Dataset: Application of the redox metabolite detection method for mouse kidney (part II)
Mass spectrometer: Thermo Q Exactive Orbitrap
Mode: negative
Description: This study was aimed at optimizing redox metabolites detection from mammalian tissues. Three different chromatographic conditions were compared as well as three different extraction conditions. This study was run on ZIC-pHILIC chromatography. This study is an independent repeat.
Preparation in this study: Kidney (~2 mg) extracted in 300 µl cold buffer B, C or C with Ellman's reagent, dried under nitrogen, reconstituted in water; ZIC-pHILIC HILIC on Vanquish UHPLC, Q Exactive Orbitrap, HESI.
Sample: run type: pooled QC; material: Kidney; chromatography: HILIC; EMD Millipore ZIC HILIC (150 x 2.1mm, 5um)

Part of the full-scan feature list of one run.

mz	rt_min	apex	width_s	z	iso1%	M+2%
240.871	12.77	1.7e5	22	-	-	-
622.994	12.77	1.5e5	13	1	12	-
237.871	12.77	1.0e5	28	-	-	-
111.020	12.77	6.3e4	35	-	-	-
394.965	12.81	1.2e5	8	-	-	-
234.872	12.81	1.1e5	24	-	-	-
242.873	12.81	7.8e4	20	-	-	-
236.870	12.81	7.5e4	22	-	-	-
313.931	12.81	6.9e4	60	-	-	-
644.976	12.81	5.4e4	13	-	-	-
157.051	12.81	5.0e4	35	-	-	-
238.870	12.85	1.1e5	25	-	-	-
239.871	12.85	6.7e4	27	-	-	-
107.934	12.92	6.3e4	108	-	-	-
189.004	12.96	1.2e5	17	-	-	-
131.083	12.96	7.4e4	15	-	-	-
156.943	12.99	5.1e5	105	-	-	-
163.025	13.03	6.2e4	50	-	-	-
176.028	13.03	5.8e4	7	-	-	-
233.924	13.03	5.0e4	58	-	-	-
155.947	13.03	4.8e4	74	-	-	-
96.977	13.07	1.7e5	20	-	-	-
154.947	13.10	3.5e5	113	-	-	-
232.925	13.10	2.8e5	107	-	-	-
235.121	13.10	7.1e4	39	-	-	-
312.902	13.18	5.9e4	7	-	-	-
173.082	13.21	4.8e4	31	-	-	-
84.009	13.25	5.2e5	13	-	-	-
278.881	13.25	5.1e4	8	-	-	-
115.076	13.28	5.5e5	17	-	-	-
169.087	13.28	5.6e4	17	-	-	-
96.977	13.32	1.7e5	13	-	-	-
310.902	13.32	7.1e4	22	-	-	-
99.045	13.32	5.3e4	81	-	-	-
156.943	13.36	5.3e5	46	-	-	-
140.966	13.36	1.8e5	279	-	-	-
143.035	13.36	5.1e4	85	-	-	-
394.965	13.39	1.1e5	11	-	-	-
312.914	13.39	6.1e4	74	-	-	-
235.953	13.43	7.6e4	39	-	-	-
400.869	13.43	6.9e4	39	-	-	-
257.925	13.43	4.7e4	56	-	-	-
90.971	13.47	5.6e5	101	-	-	-
74.994	13.47	1.5e5	339	-	-	-
115.076	13.50	5.5e5	9	-	-	-
94.993	13.50	2.0e5	35	-	-	-
166.054	13.50	1.8e5	273	-	-	-
258.891	13.50	5.7e4	43	-	-	-
169.123	13.50	5.3e4	76	-	-	-
133.066	13.50	5.1e4	35	-	-	-
246.930	13.54	1.7e5	118	-	-	-
102.056	13.54	5.5e4	117	-	-	-
107.050	13.54	5.0e4	54	-	-	-
323.146	13.65	1.2e5	19	-	-	-
306.897	13.65	6.6e4	74	-	-	-
194.940	13.68	8.7e4	124	-	-	-
268.924	13.68	7.0e4	68	-	-	-
394.851	13.68	5.8e4	23	-	-	-
96.977	13.76	2.0e5	17	-	-	-
180.958	13.76	2.0e5	445	-	-	-
330.922	13.76	5.3e4	6	-	-	-
121.029	13.79	5.6e5	37	-	-	-
310.902	13.79	7.5e4	23	-	-	-
137.941	13.79	5.9e4	107	-	-	-
258.921	13.83	1.7e5	182	-	-	-
156.955	13.83	7.5e4	94	-	-	-
151.076	13.83	5.2e4	37	-	-	-
334.896	13.87	1.2e5	221	-	-	-
213.982	13.87	7.6e4	24	-	-	-
244.906	13.90	1.4e5	156	-	-	-
200.174	13.90	5.2e4	126	-	-	-
296.883	13.90	5.0e4	45	-	-	-
134.973	13.94	9.7e4	144	-	-	-
294.135	13.94	4.8e4	50	-	-	-
360.888	13.97	6.2e4	6	-	-	-
96.977	14.01	1.8e5	16	-	-	-
339.200	14.01	5.1e4	51	-	-	-
221.155	14.01	4.7e4	6	-	-	-
213.143	14.04	5.8e4	96	-	-	-
185.091	14.06	6.0e4	19	-	-	-
145.098	14.09	5.3e5	19	1	9	-
198.954	14.09	1.7e5	382	-	-	-
164.939	14.09	4.8e4	29	-	-	-
188.954	14.14	6.1e4	120	-	-	-
163.076	14.16	5.0e4	21	-	-	-
281.248	14.19	2.3e5	3	1	24	-
138.942	14.19	1.1e5	425	-	-	-
276.932	14.19	1.1e5	13	-	-	-
279.233	14.19	7.1e4	3	-	-	-
234.932	14.19	4.7e4	5	-	-	-
199.098	14.21	6.0e4	9	-	-	-
183.103	14.24	7.1e4	36	-	-	-
127.076	14.24	6.9e4	160	-	-	-
96.985	14.26	4.9e4	10	-	-	-
121.029	14.31	5.5e5	13	-	-	-
119.050	14.31	7.6e4	66	-	-	-
148.962	14.36	6.2e4	146	-	-	-
116.924	14.36	5.9e4	7	-	-	-
279.233	14.38	8.4e4	3	-	-	-
90.971	14.38	5.5e5	69	-	-	-
344.853	14.38	6.3e4	4	-	-	-
137.941	14.43	4.9e4	13	-	-	-
197.903	14.43	4.8e4	22	-	-	-
220.936	14.46	1.0e5	176	-	-	-
122.033	14.46	5.7e4	148	-	-	-
107.050	14.46	5.1e4	30	-	-	-
156.943	14.48	5.6e5	159	-	-	-
244.875	14.48	1.1e5	106	-	-	-
169.087	14.48	7.7e4	75	-	-	-
223.134	14.48	4.8e4	6	-	-	-
143.035	14.48	4.7e4	6	-	-	-
273.883	14.51	2.3e5	157	-	-	-
270.888	14.51	7.2e4	9	-	-	-
98.025	14.51	7.0e4	143	-	-	-
118.927	14.53	3.2e5	219	-	-	-
118.933	14.53	9.8e4	184	-	-	-
238.889	14.53	7.0e4	103	-	-	-
284.867	14.53	6.0e4	10	-	-	-
116.924	14.53	5.9e4	6	-	-	-
172.917	14.53	5.6e4	113	-	-	-
172.142	14.53	5.2e4	109	-	-	-
164.939	14.53	5.2e4	10	-	-	-
234.158	14.53	4.8e4	6	-	-	-
94.993	14.56	3.0e5	62	-	-	-
169.123	14.56	5.7e4	69	-	-	-
211.134	14.56	4.7e4	12	-	-	-
121.029	14.58	5.8e5	69	-	-	-
315.894	14.58	8.4e4	3	-	-	-
176.895	14.58	6.1e4	34	-	-	-
199.098	14.58	6.1e4	12	-	-	-
239.871	14.58	5.4e4	15	-	-	-
116.933	14.58	5.4e4	15	-	-	-
351.860	14.58	5.2e4	31	-	-	-
241.144	14.61	6.5e4	11	-	-	-
256.890	14.63	7.7e4	101	-	-	-
116.933	14.63	6.0e4	7	-	-	-
134.961	14.63	4.8e4	21	-	-	-
350.861	14.65	1.5e5	95	-	-	-
131.071	14.66	6.0e4	15	-	-	-
274.880	14.68	1.1e5	52	-	-	-
99.926	14.68	8.3e4	67	-	-	-
127.040	14.68	5.2e4	43	-	-	-
317.890	14.68	5.0e4	67	-	-	-
183.113	14.71	7.2e4	22	-	-	-
116.924	14.71	6.1e4	7	-	-	-
156.955	14.71	5.7e4	28	-	-	-
114.020	14.73	5.1e4	4	-	-	-
251.947	14.73	5.0e4	7	-	-	-
192.911	14.76	3.7e5	217	-	-	-
316.890	14.76	2.1e5	109	-	-	-
410.960	14.76	1.7e5	19	1	23	-
195.086	14.76	1.5e5	22	-	-	-
235.079	14.76	7.3e4	15	-	-	-
213.143	14.76	5.5e4	40	-	-	-
290.945	14.76	5.1e4	19	-	-	-
280.873	14.76	5.0e4	4	-	-	-
114.934	14.78	5.0e5	88	-	-	-
96.977	14.78	1.6e5	43	-	-	-
212.879	14.78	7.4e4	24	-	-	-
197.987	14.78	6.9e4	25	-	-	-
131.083	14.81	8.1e4	21	-	-	-
75.045	14.81	6.6e4	12	-	-	-
99.045	14.81	5.6e4	16	-	-	-
301.051	14.83	5.3e4	18	-	-	-
174.108	14.83	5.3e4	19	-	-	-
122.025	14.83	5.0e4	6	-	-	-
169.087	14.86	7.3e4	22	-	-	-
116.924	14.86	6.7e4	16	-	-	-
141.092	14.88	9.0e4	33	-	-	-
96.985	14.88	5.8e4	31	-	-	-
116.933	14.91	6.9e4	15	-	-	-
75.009	14.93	1.5e5	100	-	-	-
112.999	14.93	5.8e4	103	-	-	-
92.022	14.93	5.4e4	136	-	-	-
73.029	14.96	2.8e5	173	-	-	-
234.872	14.96	7.9e4	7	-	-	-
176.895	14.96	6.6e4	39	-	-	-
238.913	14.96	5.7e4	15	-	-	-
196.903	14.98	2.8e5	217	-	-	-
197.903	14.98	6.5e4	12	-	-	-
220.147	14.98	5.5e4	15	-	-	-
221.182	14.98	5.3e4	6	-	-	-
278.850	14.98	5.2e4	48	-	-	-
160.949	15.01	5.4e4	7	-	-	-
157.087	15.03	1.1e5	25	-	-	-
296.883	15.03	5.9e4	4	-	-	-
137.024	15.03	5.1e4	6	-	-	-
165.997	15.06	5.4e4	19	-	-	-
172.886	15.06	5.2e4	21	-	-	-
237.871	15.08	8.3e4	75	-	-	-
352.894	15.08	5.6e4	12	-	-	-
122.025	15.11	4.9e4	42	-	-	-
115.076	15.13	5.5e5	12	-	-	-
96.977	15.13	1.5e5	28	-	-	-
368.871	15.13	7.9e4	54	-	-	-
107.934	15.13	5.4e4	42	-	-	-
159.066	15.13	5.3e4	61	-	-	-
154.087	15.16	5.9e4	13	-	-	-
117.056	15.16	5.2e4	12	-	-	-
107.050	15.16	4.8e4	40	-	-	-
178.903	15.18	1.9e5	192	-	-	-
116.924	15.21	6.4e4	10	-	-	-
173.082	15.21	5.5e4	31	-	-	-
143.035	15.21	4.7e4	9	-	-	-
216.854	15.23	8.1e4	66	-	-	-
131.071	15.23	4.9e4	10	-	-	-
346.877	15.26	5.6e4	12	-	-	-
159.066	15.26	4.8e4	9	-	-	-
249.171	15.28	6.4e4	4	-	-	-
199.098	15.28	5.9e4	75	-	-	-
133.066	15.28	5.4e4	9	-	-	-
156.955	15.31	5.8e4	33	-	-	-
138.910	15.33	2.2e5	205	-	-	-
238.870	15.33	1.0e5	22	-	-	-
99.926	15.33	7.0e4	7	-	-	-
242.873	15.33	6.1e4	18	-	-	-
236.870	15.33	5.9e4	30	-	-	-
105.936	15.36	1.3e5	124	-	-	-
260.929	15.36	6.2e4	9	-	-	-
346.877	15.36	4.9e4	9	-	-	-
116.924	15.38	7.2e4	9	-	-	-
115.076	15.41	5.4e5	10	-	-	-
169.087	15.41	7.0e4	25	-	-	-
135.045	15.46	8.7e4	81	-	-	-
116.933	15.46	5.5e4	9	-	-	-
222.915	15.48	4.1e5	442	-	-	-
160.949	15.48	5.2e4	12	-	-	-
84.009	15.51	5.8e5	30	-	-	-
317.890	15.51	5.2e4	7	-	-	-
131.071	15.51	4.6e4	34	-	-	-
116.933	15.58	6.9e4	9	-	-	-
122.033	15.58	6.2e4	75	-	-	-
223.134	15.63	5.6e4	7	-	-	-
116.924	15.63	5.6e4	6	-	-	-
350.870	15.63	5.1e4	8	-	-	-
102.056	15.63	5.0e4	24	-	-	-
103.999	15.63	4.9e4	21	-	-	-
240.871	15.66	1.3e5	42	-	-	-
158.127	15.66	9.2e4	15	-	-	-
242.873	15.66	7.5e4	4	-	-	-
107.934	15.66	6.5e4	60	-	-	-
288.887	15.66	6.2e4	12	-	-	-
153.092	15.66	4.9e4	9	-	-	-
238.889	15.68	8.4e4	7	-	-	-
125.061	15.71	4.6e4	36	-	-	-
143.916	15.73	1.7e5	180	-	-	-
99.926	15.73	7.9e4	37	-	-	-
172.917	15.76	5.3e4	63	-	-	-
221.182	15.76	5.2e4	6	-	-	-
116.080	15.76	4.8e4	36	-	-	-
274.880	15.78	9.4e4	52	-	-	-
212.879	15.78	6.1e4	18	-	-	-
169.123	15.78	5.6e4	21	-	-	-
156.955	15.78	5.3e4	19	-	-	-
220.147	15.83	6.3e4	4	-	-	-
270.888	15.83	6.3e4	6	-	-	-
115.076	15.86	5.8e5	36	-	-	-
169.087	15.86	8.4e4	57	-	-	-
134.961	15.86	4.8e4	13	-	-	-
90.971	15.88	5.2e5	19	-	-	-
310.878	15.88	9.9e4	4	-	-	-
116.924	15.88	5.9e4	7	-	-	-
99.045	15.88	5.1e4	28	-	-	-
268.925	15.91	6.7e4	9	-	-	-
185.118	15.93	6.6e4	13	-	-	-
90.971	15.96	5.2e5	85	-	-	-
114.020	15.98	4.8e4	55	-	-	-
116.924	16.01	6.1e4	21	-	-	-
154.960	16.03	8.9e4	106	-	-	-
284.867	16.06	5.8e4	9	-	-	-
99.926	16.08	6.8e4	24	-	-	-
172.142	16.08	5.8e4	45	-	-	-
159.103	16.08	5.7e4	15	-	-	-
89.024	16.11	3.4e5	181	-	-	-
212.878	16.11	4.9e4	9	-	-	-
234.932	16.11	4.7e4	6	-	-	-
414.845	16.13	7.3e4	15	1	33	53
156.921	16.13	1.2e5	148	-	-	-
148.962	16.13	6.6e4	102	-	-	-
157.051	16.13	6.0e4	81	-	-	-
290.894	16.16	8.3e4	6	-	-	-
184.961	16.16	5.2e4	24	-	-	-
200.174	16.21	6.0e4	15	-	-	-
137.036	16.31	5.1e4	9	-	-	-
116.080	16.38	5.1e4	39	-	-	-
107.050	16.38	5.1e4	60	-	-	-
134.986	16.38	4.7e4	19	-	-	-
117.056	16.41	6.0e4	88	-	-	-
137.024	16.41	5.0e4	36	-	-	-
135.945	16.43	8.3e4	103	-	-	-
99.045	16.46	6.0e4	22	-	-	-
169.123	16.46	5.3e4	30	-	-	-
99.926	16.48	6.7e4	60	-	-	-
133.066	16.48	4.7e4	7	-	-	-
370.853	16.48	4.6e4	7	-	-	-
122.968	16.51	5.5e5	81	-	-	-
174.954	16.51	5.8e4	12	-	-	-
407.902	16.52	6.6e4	18	-	-	-
105.056	16.56	5.2e4	15	-	-	-
270.888	16.56	4.7e4	6	-	-	-
103.040	16.58	6.0e4	25	-	-	-
116.932	16.58	5.4e4	9	-	-	-
178.095	16.58	4.7e4	10	-	-	-
141.056	16.61	5.1e4	28	-	-	-
460.844	16.61	4.8e4	3	-	-	-
127.040	16.63	6.1e4	105	-	-	-
187.098	16.65	5.0e4	18	-	-	-
279.233	16.68	6.8e4	3	-	-	-
280.905	16.70	7.4e4	25	-	-	-
116.933	16.70	5.9e4	6	-	-	-
169.123	16.70	5.5e4	7	-	-	-
183.103	16.73	6.4e4	58	-	-	-
236.870	16.73	5.2e4	15	-	-	-
156.921	16.75	1.1e5	87	-	-	-
116.080	16.75	5.7e4	96	-	-	-
161.009	16.75	5.4e4	34	-	-	-
165.997	16.75	5.3e4	16	-	-	-
331.000	16.75	5.2e4	6	-	-	-
175.025	16.78	4.9e4	34	-	-	-
156.955	16.80	6.0e4	16	-	-	-
159.066	16.80	5.8e4	43	-	-	-
174.954	16.83	5.2e4	25	-	-	-
431.030	16.83	4.6e4	4	-	-	-
115.076	16.88	5.0e5	10	-	-	-
394.965	16.88	2.0e5	28	-	-	-
96.977	16.88	1.6e5	120	-	-	-
276.932	16.88	7.5e4	4	-	-	-
221.182	16.88	5.0e4	6	-	-	-
169.087	16.93	8.2e4	28	-	-	-
105.019	16.95	1.0e5	201	-	-	-
166.054	16.98	1.4e5	96	-	-	-
74.994	17.03	1.4e5	168	-	-	-
122.025	17.03	4.7e4	28	-	-	-
116.924	17.05	5.6e4	7	-	-	-
116.933	17.05	5.0e4	7	-	-	-
172.958	17.08	5.1e5	133	-	-	-
288.895	17.08	6.4e4	15	-	-	-
268.924	17.08	5.1e4	4	-	-	-
220.147	17.08	4.9e4	9	-	-	-
116.933	17.10	4.9e4	10	-	-	-
145.123	17.13	5.4e4	124	-	-	-
107.050	17.13	4.9e4	7	-	-	-
131.071	17.13	4.7e4	40	-	-	-
140.966	17.15	1.5e5	186	-	-	-
284.867	17.15	5.2e4	3	-	-	-
158.944	17.15	4.6e4	21	-	-	-
134.973	17.20	6.0e4	87	-	-	-
255.919	17.20	5.2e4	9	-	-	-
221.182	17.20	5.1e4	15	-	-	-
116.924	17.20	5.0e4	6	-	-	-
400.868	17.23	6.3e4	3	-	-	-
288.887	17.23	6.0e4	6	-	-	-
169.123	17.23	5.6e4	24	-	-	-
172.917	17.25	4.7e4	70	-	-	-
172.142	17.25	4.6e4	48	-	-	-
102.056	17.28	5.2e4	15	-	-	-
111.009	17.28	5.1e4	43	-	-	-
330.922	17.30	7.9e4	128	-	-	-
88.040	17.30	5.8e4	18	-	-	-
328.888	17.30	5.2e4	12	-	-	-
408.900	17.30	5.2e4	7	-	-	-
156.943	17.33	5.2e5	88	-	-	-
406.903	17.35	2.6e5	211	-	-	-
176.942	17.35	5.7e4	15	-	-	-
137.024	17.35	5.2e4	63	-	-	-
107.934	17.38	5.3e4	22	-	-	-
117.056	17.40	5.0e4	67	-	-	-
154.087	17.43	5.0e4	6	-	-	-
96.985	17.43	4.7e4	48	-	-	-
131.035	17.45	7.9e4	121	-	-	-
114.020	17.45	4.9e4	48	-	-	-
332.897	17.48	1.1e5	165	1	20	-
116.933	17.48	5.3e4	6	-	-	-
249.170	17.48	5.0e4	10	-	-	-
126.092	17.53	4.6e4	13	-	-	-
169.087	17.55	6.7e4	33	-	-	-
200.174	17.55	5.2e4	111	-	-	-
159.066	17.58	4.6e4	27	-	-	-
133.066	17.60	5.5e4	49	-	-	-
199.098	17.63	5.6e4	34	-	-	-
157.909	17.63	5.4e4	39	-	-	-
193.123	17.63	4.7e4	4	-	-	-
121.029	17.65	5.7e5	75	-	-	-
150.002	17.65	5.7e4	106	-	-	-
90.971	17.68	4.9e5	28	-	-	-
158.909	17.73	9.0e4	31	-	-	-
160.910	17.73	8.3e4	27	-	-	-
156.908	17.75	2.4e5	30	-	-	-
165.997	17.75	4.9e4	48	-	-	-
116.933	17.75	4.7e4	13	-	-	-
234.886	17.78	4.8e4	17	-	-	-
103.999	17.80	4.7e4	6	-	-	-
154.947	17.85	7.6e4	22	-	-	-
115.004	17.85	5.5e4	30	-	-	-
314.886	17.88	2.9e5	226	-	-	-
154.087	17.88	5.1e4	22	-	-	-
122.968	17.90	5.4e5	16	-	-	-
175.025	17.95	4.8e4	30	-	-	-
154.960	17.98	1.7e5	196	-	-	-
168.961	18.00	5.9e4	75	-	-	-
